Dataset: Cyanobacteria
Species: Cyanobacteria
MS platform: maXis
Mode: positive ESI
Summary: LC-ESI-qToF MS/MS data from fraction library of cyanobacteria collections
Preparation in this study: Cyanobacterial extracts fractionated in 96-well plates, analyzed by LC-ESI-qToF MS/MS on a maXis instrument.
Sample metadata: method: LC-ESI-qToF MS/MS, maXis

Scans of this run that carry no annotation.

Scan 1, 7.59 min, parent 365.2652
Product m/z  I(rel)
139.038  100
149.097  113
158.965  117
177.120  111
263.162  412
264.164  97
350.264  151
363.249  114
363.281  133
365.266  999

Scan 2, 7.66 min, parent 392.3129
Product m/z  I(rel)
192.135  26
220.166  29
221.175  191
222.179  40
236.163  64
250.177  91
251.181  27
374.302  127
375.306  57
392.314  999

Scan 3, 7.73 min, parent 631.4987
Product m/z  I(rel)
152.068  40
226.958  40
262.178  999
263.131  96
263.182  159
265.186  42
299.154  41
374.296  44
392.314  626
393.315  179

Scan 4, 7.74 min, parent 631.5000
Product m/z  I(rel)
221.181  64
262.177  999
263.131  79
263.178  201
264.182  89
318.188  67
325.277  90
374.311  129
392.311  370
393.315  164

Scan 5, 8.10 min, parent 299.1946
Product m/z  I(rel)
190.007  79
191.109  67
202.004  69
222.950  75
232.932  72
242.164  92
257.247  112
283.096  74
297.236  71
299.197  999

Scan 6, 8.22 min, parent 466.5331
Product m/z  I(rel)
135.051  84
230.000  96
261.014  82
285.068  92
287.193  88
329.242  90
409.226  94
463.318  82
464.279  100
466.530  999

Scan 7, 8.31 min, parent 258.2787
Product m/z  I(rel)
113.060  64
151.889  69
178.994  70
188.985  66
190.171  70
208.183  73
256.133  83
256.266  198
256.304  108
258.278  999

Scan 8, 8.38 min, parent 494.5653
Product m/z  I(rel)
226.948  186
254.137  99
288.925  160
347.246  78
411.135  78
448.863  94
475.357  81
479.344  83
485.240  94
494.562  999

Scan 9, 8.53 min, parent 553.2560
Product m/z  I(rel)
216.135  55
288.918  92
318.945  56
325.217  61
334.900  56
341.801  61
401.330  78
505.249  116
511.260  55
553.257  999

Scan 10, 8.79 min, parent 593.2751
Product m/z  I(rel)
135.014  92
413.303  80
461.228  83
489.264  93
505.223  90
533.253  375
534.258  87
545.842  74
565.287  89
593.274  999

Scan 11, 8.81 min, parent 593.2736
Product m/z  I(rel)
307.235  41
362.296  42
460.227  68
489.296  42
497.306  42
505.219  67
519.242  49
533.254  163
590.386  53
593.275  999

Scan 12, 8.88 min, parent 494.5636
Product m/z  I(rel)
146.829  58
183.062  68
220.930  83
230.897  63
242.284  57
248.806  53
288.925  61
294.938  56
330.008  55
494.563  999

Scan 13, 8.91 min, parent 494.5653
Product m/z  I(rel)
226.951  56
242.287  38
288.924  65
294.941  46
339.006  37
407.216  46
411.206  35
491.539  38
492.548  47
494.563  999

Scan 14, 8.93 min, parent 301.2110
Product m/z  I(rel)
103.075  40
239.238  74
240.240  78
257.249  226
258.252  999
259.253  100
275.252  63
276.260  161
299.152  60
301.211  968

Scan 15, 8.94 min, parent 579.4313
Product m/z  I(rel)
149.093  93
177.119  118
194.039  84
226.953  79
301.212  999
302.215  170
326.273  84
576.500  104
577.463  82
579.430  649

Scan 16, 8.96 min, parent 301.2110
Product m/z  I(rel)
95.099  47
104.082  56
231.212  47
240.244  125
257.249  149
258.251  410
259.254  59
275.256  65
276.259  57
301.211  999

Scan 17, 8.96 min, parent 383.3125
Product m/z  I(rel)
149.134  47
191.064  40
191.174  40
295.192  139
296.193  83
313.207  155
331.213  45
360.242  48
381.287  46
383.312  999

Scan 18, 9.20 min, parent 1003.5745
Product m/z  I(rel)
226.947  170
354.029  118
383.280  107
545.272  190
749.423  136
863.911  105
970.578  497
971.568  197
972.576  235
1003.570  999

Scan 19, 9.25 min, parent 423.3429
Product m/z  I(rel)
135.113  37
182.892  38
235.132  39
261.960  42
288.925  148
331.216  47
360.212  41
396.250  42
421.352  41
423.345  999

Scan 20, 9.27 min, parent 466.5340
Product m/z  I(rel)
151.144  20
219.088  26
242.288  42
326.794  25
374.821  19
377.043  23
436.734  24
443.511  21
447.338  20
466.533  999

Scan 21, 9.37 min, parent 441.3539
Product m/z  I(rel)
133.062  56
207.133  57
288.918  61
357.166  64
362.876  69
372.167  59
406.217  66
425.349  56
439.522  73
441.354  999

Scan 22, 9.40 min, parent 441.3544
Product m/z  I(rel)
99.981  87
158.959  67
162.992  109
191.185  125
239.181  64
252.300  58
353.317  61
438.499  63
439.521  69
441.353  999

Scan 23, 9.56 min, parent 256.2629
Product m/z  I(rel)
113.130  62
132.968  69
159.136  69
161.947  66
168.980  62
188.982  76
207.171  110
212.147  82
236.104  87
256.263  999

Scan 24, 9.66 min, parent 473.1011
Product m/z  I(rel)
116.052  162
172.113  239
173.116  174
218.979  67
270.029  64
396.191  72
422.073  66
471.104  999
471.332  97
473.100  554

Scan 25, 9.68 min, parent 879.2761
Product m/z  I(rel)
116.052  60
172.114  161
226.952  120
286.028  82
471.105  999
472.105  267
473.102  710
474.101  238
475.099  68
744.875  63

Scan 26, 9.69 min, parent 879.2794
Product m/z  I(rel)
116.052  92
172.116  124
173.119  66
226.950  69
449.380  73
471.104  999
472.107  222
473.104  539
474.103  152
475.100  83

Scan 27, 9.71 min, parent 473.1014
Product m/z  I(rel)
116.050  98
172.114  158
226.949  53
286.029  68
288.039  60
404.251  39
442.802  33
471.105  999
471.334  85
473.104  786

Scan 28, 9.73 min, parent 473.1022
Product m/z  I(rel)
116.054  168
129.151  82
172.115  280
173.111  100
208.075  90
285.936  71
286.033  94
471.105  999
471.331  120
473.101  743

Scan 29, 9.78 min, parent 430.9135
Product m/z  I(rel)
147.124  74
148.120  77
155.064  65
158.962  106
206.195  63
226.951  999
365.048  99
371.158  77
381.218  66
390.318  63

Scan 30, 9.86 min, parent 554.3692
Product m/z  I(rel)
144.081  82
420.888  151
441.296  95
528.981  79
529.991  82
543.365  79
543.882  88
551.878  77
552.398  85
554.370  999

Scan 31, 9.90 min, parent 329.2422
Product m/z  I(rel)
167.166  40
179.138  42
244.120  41
262.863  41
263.128  57
269.288  48
285.274  78
286.283  158
287.285  95
329.242  999

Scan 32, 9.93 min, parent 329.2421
Product m/z  I(rel)
123.119  42
158.965  61
205.196  46
263.128  46
268.275  70
285.281  61
286.281  226
303.287  47
304.889  38
329.243  999

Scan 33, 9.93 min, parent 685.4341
Product m/z  I(rel)
215.141  84
284.303  65
328.268  63
430.907  68
532.878  71
572.565  65
647.450  90
682.122  71
682.648  82
685.434  999

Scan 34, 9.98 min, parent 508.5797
Product m/z  I(rel)
158.957  95
291.160  87
293.194  89
298.920  97
306.884  89
353.236  93
441.310  85
461.363  97
506.548  89
508.578  999

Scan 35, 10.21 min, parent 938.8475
Product m/z  I(rel)
226.953  345
238.905  109
362.945  125
430.909  168
466.533  999
467.539  540
468.547  243
472.784  120
472.931  111
495.288  186

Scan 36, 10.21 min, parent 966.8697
Product m/z  I(rel)
226.955  131
492.545  124
494.566  999
495.298  618
495.570  395
496.298  287
496.571  131
627.755  78
688.902  78
966.878  154

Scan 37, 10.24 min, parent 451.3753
Product m/z  I(rel)
178.997  78
226.953  76
228.226  93
256.274  78
293.235  104
315.913  87
338.358  86
413.255  82
413.316  80
451.378  999

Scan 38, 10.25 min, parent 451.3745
Product m/z  I(rel)
228.232  52
256.258  52
257.255  56
258.224  46
338.345  46
375.323  44
413.269  50
451.376  999

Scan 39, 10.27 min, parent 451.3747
Product m/z  I(rel)
226.954  53
228.226  57
228.958  58
340.353  47
350.820  46
393.404  49
427.025  58
439.807  60
449.271  52
451.376  999

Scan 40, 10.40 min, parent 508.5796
Product m/z  I(rel)
95.075  55
226.948  107
236.857  62
284.283  62
306.889  165
381.183  61
446.981  62
492.555  75
506.577  61
508.581  999

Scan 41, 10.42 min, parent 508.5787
Product m/z  I(rel)
226.948  49
256.299  49
279.991  32
306.895  55
308.902  32
445.403  50
471.780  38
474.807  32
506.563  46
508.580  999

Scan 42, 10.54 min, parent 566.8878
Product m/z  I(rel)
158.965  341
226.949  849
294.936  404
296.948  118
362.926  999
430.915  452
498.897  118
527.036  101
565.341  106
566.894  107

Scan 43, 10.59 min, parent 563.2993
Product m/z  I(rel)
158.962  159
226.952  127
362.925  255
430.920  147
433.196  84
435.248  104
447.223  81
508.285  91
535.269  224
563.301  999

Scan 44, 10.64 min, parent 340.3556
Product m/z  I(rel)
88.073  24
107.082  22
111.121  28
149.132  39
190.913  22
198.178  19
299.161  19
321.384  20
338.339  140
340.358  999

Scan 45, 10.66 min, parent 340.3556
Product m/z  I(rel)
137.139  50
223.253  34
253.265  36
265.246  35
270.979  34
273.879  36
289.112  35
321.315  71
338.340  274
340.357  999

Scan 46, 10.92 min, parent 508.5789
Product m/z  I(rel)
226.949  69
285.811  32
306.896  52
310.327  28
329.729  31
349.262  30
441.297  143
445.395  27
474.303  42
508.580  999

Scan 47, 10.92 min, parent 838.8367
Product m/z  I(rel)
158.962  151
176.936  89
203.196  89
226.951  999
294.938  175
362.921  258
498.899  96
566.892  220
634.875  180
702.861  177

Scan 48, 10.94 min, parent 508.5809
Product m/z  I(rel)
193.797  25
256.294  26
257.313  23
374.878  35
441.296  84
441.401  25
442.861  23
506.565  30
506.822  23
508.580  999

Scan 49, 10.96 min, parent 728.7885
Product m/z  I(rel)
158.963  95
184.889  59
226.952  110
320.861  169
401.237  56
441.334  72
456.840  62
685.431  999
686.438  323
687.440  166

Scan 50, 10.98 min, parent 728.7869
Product m/z  I(rel)
184.888  126
226.953  96
320.868  81
456.833  83
524.833  92
525.834  66
592.816  137
685.431  999
686.436  572
687.442  164

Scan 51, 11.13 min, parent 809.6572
Product m/z  I(rel)
100.110  99
132.987  86
146.117  301
226.949  137
392.350  99
430.960  88
441.298  999
442.303  471
536.281  86
578.854  114

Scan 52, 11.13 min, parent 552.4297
Product m/z  I(rel)
171.116  172
205.158  311
336.243  437
406.324  196
459.358  239
460.369  235
472.368  666
473.373  270
550.416  999
552.431  568

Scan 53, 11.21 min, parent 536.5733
Product m/z  I(rel)
282.313  94
284.291  165
434.877  88
438.494  90
441.287  118
453.782  88
469.797  100
471.140  90
533.329  135
536.577  999

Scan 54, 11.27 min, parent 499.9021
Product m/z  I(rel)
158.965  199
184.895  102
226.952  999
227.958  118
228.954  181
320.866  121
362.925  176
496.575  279
497.279  179
497.575  128

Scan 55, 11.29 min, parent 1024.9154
Product m/z  I(rel)
158.961  112
226.952  400
362.924  150
378.901  100
430.917  110
494.566  999
495.565  175
496.563  183
566.888  100
860.756  106

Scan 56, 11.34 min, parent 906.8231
Product m/z  I(rel)
226.951  999
294.937  161
362.926  263
494.572  172
498.905  225
566.893  153
634.878  221
702.858  157
770.856  148
903.570  134

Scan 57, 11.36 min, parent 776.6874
Product m/z  I(rel)
118.125  82
226.950  183
436.358  80
441.311  88
468.855  92
498.895  77
506.941  83
693.481  82
774.879  87
776.691  999

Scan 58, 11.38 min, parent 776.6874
Product m/z  I(rel)
226.953  72
279.232  59
362.938  60
447.903  60
494.582  100
505.785  64
772.899  61
773.877  78
774.885  70
776.690  999

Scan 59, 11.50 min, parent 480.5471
Product m/z  I(rel)
226.949  34
242.926  33
243.939  40
256.299  35
439.132  61
440.137  32
441.134  45
441.295  66
443.301  32
480.549  999

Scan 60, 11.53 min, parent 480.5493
Product m/z  I(rel)
158.965  74
228.226  75
228.274  77
242.254  69
285.028  69
436.879  74
441.141  71
441.294  148
477.350  72
480.551  999
